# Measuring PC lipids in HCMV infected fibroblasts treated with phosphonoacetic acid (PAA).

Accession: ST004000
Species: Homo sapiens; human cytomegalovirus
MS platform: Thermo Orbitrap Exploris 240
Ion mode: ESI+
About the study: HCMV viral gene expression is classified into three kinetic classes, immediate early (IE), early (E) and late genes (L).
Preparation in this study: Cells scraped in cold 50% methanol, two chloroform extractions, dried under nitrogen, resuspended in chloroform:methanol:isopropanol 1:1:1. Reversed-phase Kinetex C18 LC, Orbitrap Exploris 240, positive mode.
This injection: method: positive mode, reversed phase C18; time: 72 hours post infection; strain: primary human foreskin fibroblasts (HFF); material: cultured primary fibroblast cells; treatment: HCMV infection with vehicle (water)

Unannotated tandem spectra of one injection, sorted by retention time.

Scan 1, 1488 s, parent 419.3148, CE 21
   Product m/z           Int.
=============================
       59.9774            797
      107.9141            736
      113.9118            827
      160.9899            700
      244.2578            999
      249.9413            724
      294.9339            802
      304.2905            884

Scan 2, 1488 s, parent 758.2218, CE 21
   Product m/z           Int.
=============================
      111.0983             21
      149.0451             81
      221.0846             66
      225.0431             71
      227.8300             21
      239.0947             53
      281.0503            131
      282.9547             25
      299.0618            297
      341.0168             44
      344.9768             47
      355.0690            152
      359.0291            156
      372.3832             21
      412.3215             21
      415.0363            155
      429.0893            178
      475.0004             24
      503.1073            144
      758.2215            999

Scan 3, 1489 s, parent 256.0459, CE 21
   Product m/z           Int.
=============================
       70.0976             89
       79.8895             84
       95.0745            106
      115.9766             82
      128.0439             82
      194.0093            843
      224.1763             92
      256.0455            999

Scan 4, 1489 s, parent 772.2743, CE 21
   Product m/z           Int.
=============================
       81.8988            436
      221.0847            505
      327.2422            390
      425.6682            446
      663.3015            429
      772.2723            999

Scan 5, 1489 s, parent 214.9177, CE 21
   Product m/z           Int.
=============================
       91.0617            612
      186.9220            551
      214.9174            999

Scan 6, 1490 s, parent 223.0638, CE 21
   Product m/z           Int.
=============================
       70.0769            151
       71.0704            159
      149.0235            352
      160.1887            155
      213.8383            161
      223.0632            999

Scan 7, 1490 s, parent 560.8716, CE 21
   Product m/z           Int.
=============================
      156.0953            493
      158.9640            999
      269.9587            534
      454.3604            587

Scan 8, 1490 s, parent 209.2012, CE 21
   Product m/z           Int.
=============================
       53.0083            893
       67.0194            959
       70.0561            999
      103.9425            866
      142.1434            924

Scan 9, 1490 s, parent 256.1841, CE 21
   Product m/z           Int.
=============================
      127.9882             17
      149.8505             18
      194.0092            124
      232.0965             16
      256.1841            999

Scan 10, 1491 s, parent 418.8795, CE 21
   Product m/z           Int.
=============================
       65.2367            141
       76.7069            135
       86.4667            123
       90.6985            134
       96.9182            120
      168.2248            117
      203.0853            999
      230.3562            116
      292.3721            127
      315.5742            130
      414.2414            134

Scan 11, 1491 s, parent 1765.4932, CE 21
   Product m/z           Int.
=============================
      203.0851            999
      489.2391            221
      573.0112            216
      814.0782            236
      881.2229            226
     1530.8572            275
     1559.1041            233
     1565.7832            234

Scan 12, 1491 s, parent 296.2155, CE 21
   Product m/z           Int.
=============================
       53.0168             73
       73.9189             60
       90.9766            103
      125.1072            207
      138.0636             64
      203.0851            313
      207.1854            511
      232.8126             68
      296.2151            999
